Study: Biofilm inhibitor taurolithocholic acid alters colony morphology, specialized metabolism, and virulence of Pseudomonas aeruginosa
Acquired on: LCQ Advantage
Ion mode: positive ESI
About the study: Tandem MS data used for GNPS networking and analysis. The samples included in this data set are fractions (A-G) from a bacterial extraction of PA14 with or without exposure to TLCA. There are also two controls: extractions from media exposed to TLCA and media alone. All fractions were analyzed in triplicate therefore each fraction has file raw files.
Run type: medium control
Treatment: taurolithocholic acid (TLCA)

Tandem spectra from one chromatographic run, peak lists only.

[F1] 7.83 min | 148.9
#Peak m/z	Abund
92.7	1
104.8	2
112.8	1
119.9	1
120.7	2
130.7	6
134.7	2
148.8	100

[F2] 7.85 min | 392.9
#Peak m/z	Abund
148.9	61
149.9	47
150.8	7
166.6	34
167.7	18
259.5	7
260.5	37
261.4	42
278.6	44
279.7	100

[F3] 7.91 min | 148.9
#Peak m/z	Abund
72.7	2
86.0	2
100.6	3
104.9	2
107.0	2
116.7	2
121.8	2
130.5	5
131.8	2
148.9	100

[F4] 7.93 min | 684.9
#Peak m/z	Abund
238.5	4
284.5	2
354.7	11
355.8	3
358.4	17
359.5	6
428.8	100
429.8	21
444.6	4
666.7	2

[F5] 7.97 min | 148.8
#Peak m/z	Abund
86.0	1
106.6	6
116.5	1
130.1	3
130.7	9
131.7	2
134.5	1
147.1	5
148.8	100

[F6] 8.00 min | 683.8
#Peak m/z	Abund
266.7	2
284.4	4
297.0	2
341.7	2
354.8	15
356.2	3
358.3	42
428.7	100
444.7	2
460.5	5

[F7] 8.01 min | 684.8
#Peak m/z	Abund
284.5	3
298.6	4
354.8	12
358.4	19
359.5	6
428.1	3
428.8	100
429.8	15
444.8	6
666.6	3

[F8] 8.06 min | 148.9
#Peak m/z	Abund
86.7	2
104.7	3
106.8	2
116.7	1
130.7	4
148.8	100

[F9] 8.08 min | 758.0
#Peak m/z	Abund
266.9	9
280.9	3
282.6	6
284.5	5
298.5	100
354.7	6
358.3	24
414.8	7
428.6	24
502.7	44

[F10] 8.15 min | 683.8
#Peak m/z	Abund
224.2	5
226.7	10
238.6	8
292.3	9
298.3	11
312.5	5
357.4	8
358.5	43
428.8	100
445.0	10

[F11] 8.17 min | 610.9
#Peak m/z	Abund
238.4	10
298.6	11
354.8	100
355.8	43
370.6	5
386.5	6
576.5	5
577.6	6
592.6	10
610.8	13

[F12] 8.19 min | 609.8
#Peak m/z	Abund
238.5	5
268.9	5
284.6	16
298.4	13
354.8	100
370.8	10
372.2	6
386.3	7
576.6	3
609.9	4
